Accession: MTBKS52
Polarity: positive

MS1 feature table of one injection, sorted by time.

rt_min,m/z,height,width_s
17.45,638.646,3.5e1,5
17.45,618.601,3.2e1,5
17.45,229.137,1.8e1,7
17.45,506.477,1.4e1,6
17.45,543.446,1.2e1,5
17.45,557.480,1.9e1,6
17.45,643.583,1.7e1,5
17.45,665.684,1.4e1,5
17.45,797.518,1.3e1,3
17.45,492.440,8.3e0,4
17.45,483.467,7.1e0,4
17.46,621.612,3.5e1,4
17.46,605.581,2.8e1,5
17.46,544.468,1.6e1,3
17.46,716.699,1.3e1,3
17.46,362.938,1.2e1,8
17.47,590.561,4.0e1,4
17.47,639.679,1.4e1,5
17.48,568.578,3.1e1,3
17.48,628.557,2.3e1,10
17.48,633.620,2.2e1,5
17.48,742.734,5.1e0,3
17.49,610.628,4.2e1,19
17.49,540.540,3.4e1,6
17.49,616.558,3.2e1,5
17.49,660.640,3.0e1,5
17.49,522.504,2.5e1,4
17.49,725.641,7.1e0,5
17.50,632.607,4.1e1,8
17.50,339.355,2.8e1,7
17.50,601.531,2.3e1,8
17.50,526.423,1.4e1,3
17.50,157.085,8.1e0,4
17.50,582.595,3.9e1,3
17.50,640.593,2.9e1,4
17.50,561.516,2.5e1,8
17.50,631.586,2.2e1,6
17.50,523.498,1.6e1,4
17.50,709.634,6.1e0,3
17.51,413.267,3.0e1,16
17.51,546.503,2.3e1,5
17.51,464.416,1.2e1,4
17.51,359.239,1.1e1,4
17.52,564.552,3.5e1,8
17.52,547.501,2.3e1,3
17.52,560.499,2.2e1,5
17.52,496.480,1.7e1,6
17.52,508.468,1.6e1,5
17.52,479.426,1.0e1,7
17.53,604.585,3.6e1,5
17.53,706.711,2.2e1,5
17.53,521.468,1.8e1,5
17.53,546.487,1.8e1,9
17.53,257.142,1.4e1,4
17.53,470.474,9.0e0,3
17.53,711.633,6.1e0,4
17.54,552.542,3.9e1,10
17.54,630.592,3.2e1,11
17.54,574.532,2.7e1,3
17.54,575.526,2.2e1,5
17.54,686.651,2.1e1,4
17.54,563.513,2.0e1,7
17.54,586.527,1.5e1,4
17.54,494.472,1.0e1,5
17.55,538.532,3.7e1,6
17.55,579.564,3.2e1,4
17.55,536.511,2.7e1,4
17.55,709.768,7.1e0,4
17.56,182.192,4.2e1,11
17.56,548.515,2.6e1,5
17.56,658.630,2.5e1,4
17.56,147.933,1.4e1,4
17.56,583.605,1.3e1,5
17.56,484.492,9.5e0,3
17.56,621.615,2.5e1,3
17.56,549.527,1.9e1,4
17.56,496.480,1.7e1,6
17.56,714.692,1.6e1,4
17.56,493.461,1.3e1,4
17.56,583.481,9.5e0,5
17.56,719.563,8.1e0,4
17.57,542.551,1.5e1,4
17.57,197.979,1.1e1,4
17.57,130.159,1.0e1,6
17.58,573.509,2.1e1,5
17.58,673.636,1.4e1,4
17.59,229.139,2.1e1,4
17.59,595.604,1.8e1,4
17.60,540.545,2.9e1,6
17.60,217.101,2.7e1,4
17.60,623.627,2.4e1,4
17.60,510.509,2.1e1,4
17.60,147.937,1.1e1,4
17.61,582.595,3.7e1,4
17.61,577.543,2.5e1,4
17.61,603.542,2.2e1,4
17.61,508.485,2.2e1,9
17.61,215.132,2.2e1,6
17.61,570.599,2.1e1,7
17.61,399.308,1.9e1,6
17.61,655.590,1.4e1,6
17.61,498.905,4.2e1,8
17.61,129.990,2.9e1,15
17.61,688.658,2.6e1,7
17.61,691.684,1.8e1,9
17.61,443.343,1.5e1,4
17.61,613.537,1.2e1,5
17.63,662.662,4.0e1,6
17.63,590.561,3.9e1,7
17.63,634.882,3.6e1,3
17.63,617.573,2.3e1,6
17.63,102.089,2.1e1,5
17.63,598.827,1.8e1,4
17.64,632.596,3.9e1,7
17.64,644.607,3.0e1,13
17.64,534.501,2.3e1,3
17.64,666.669,2.2e1,5
17.64,512.503,1.4e1,6
17.64,469.335,8.1e0,5
17.65,702.867,3.3e1,5
17.65,660.641,3.2e1,5
17.65,676.672,3.2e1,5
17.65,536.520,3.0e1,11
17.65,401.947,2.6e1,5
17.65,565.544,2.4e1,5
17.65,492.445,1.3e1,4
17.65,713.671,1.2e1,4
17.66,686.654,2.8e1,5
17.66,600.532,2.6e1,6
17.66,520.487,2.1e1,4
17.66,689.669,1.6e1,4
17.67,646.623,3.7e1,10
17.67,734.787,3.1e1,10
17.67,588.548,2.9e1,3
17.67,575.520,2.8e1,4
17.67,589.545,2.8e1,5
17.67,215.128,2.6e1,11
17.67,666.837,2.0e1,5
17.67,533.486,1.9e1,5
17.68,538.532,3.9e1,4
17.68,611.588,2.6e1,4
17.68,534.491,2.4e1,3
17.68,628.577,2.2e1,9
17.68,326.873,2.1e1,7
17.68,675.645,1.5e1,4
17.69,197.981,1.4e1,5
17.70,591.568,3.0e1,3
17.70,670.626,1.7e1,5
17.70,541.558,1.4e1,7
17.71,630.593,3.2e1,4
17.71,566.883,3.1e1,4
17.71,553.557,2.7e1,5
17.71,547.492,1.9e1,3
17.72,273.165,3.7e1,4
17.72,512.515,2.1e1,6
17.72,326.878,2.0e1,4
17.72,620.614,4.2e1,3
17.72,566.562,3.9e1,5
17.72,537.510,3.2e1,4
17.72,665.669,1.5e1,4
17.72,391.295,1.2e1,5
17.72,528.555,1.2e1,5
17.73,582.592,4.1e1,6
17.73,540.555,3.0e1,4
17.73,577.542,2.5e1,6
17.73,574.528,2.4e1,7
17.73,520.477,1.9e1,7
17.73,124.088,1.8e1,4
17.74,550.527,4.2e1,16
17.74,602.558,3.4e1,20
17.74,593.571,3.3e1,7
17.74,603.550,2.9e1,3
17.74,462.851,1.5e1,4
17.74,570.458,1.5e1,3
17.74,503.417,9.1e0,4
17.75,549.510,3.0e1,3
17.75,680.692,1.8e1,6
17.75,702.687,1.6e1,4
17.75,107.967,1.1e1,7
17.76,554.563,3.8e1,6
17.76,630.602,3.3e1,4
17.76,589.535,3.0e1,7
17.76,551.523,2.9e1,5
17.76,217.109,2.4e1,5
17.76,613.536,2.4e1,4
17.76,519.467,1.5e1,5
17.77,678.665,3.1e1,7
17.77,443.340,1.1e1,6
17.77,470.470,1.0e1,4
17.78,509.486,1.5e1,4
17.78,572.513,1.8e1,4
17.78,544.494,1.7e1,2
17.79,664.656,4.3e1,6
17.81,568.726,2.8e1,3
17.81,647.627,2.2e1,4
17.82,465.803,3.6e1,3
17.83,613.679,1.2e1,4
17.83,147.969,3.9e1,3
17.83,158.004,3.3e1,3
17.84,124.955,2.6e1,3
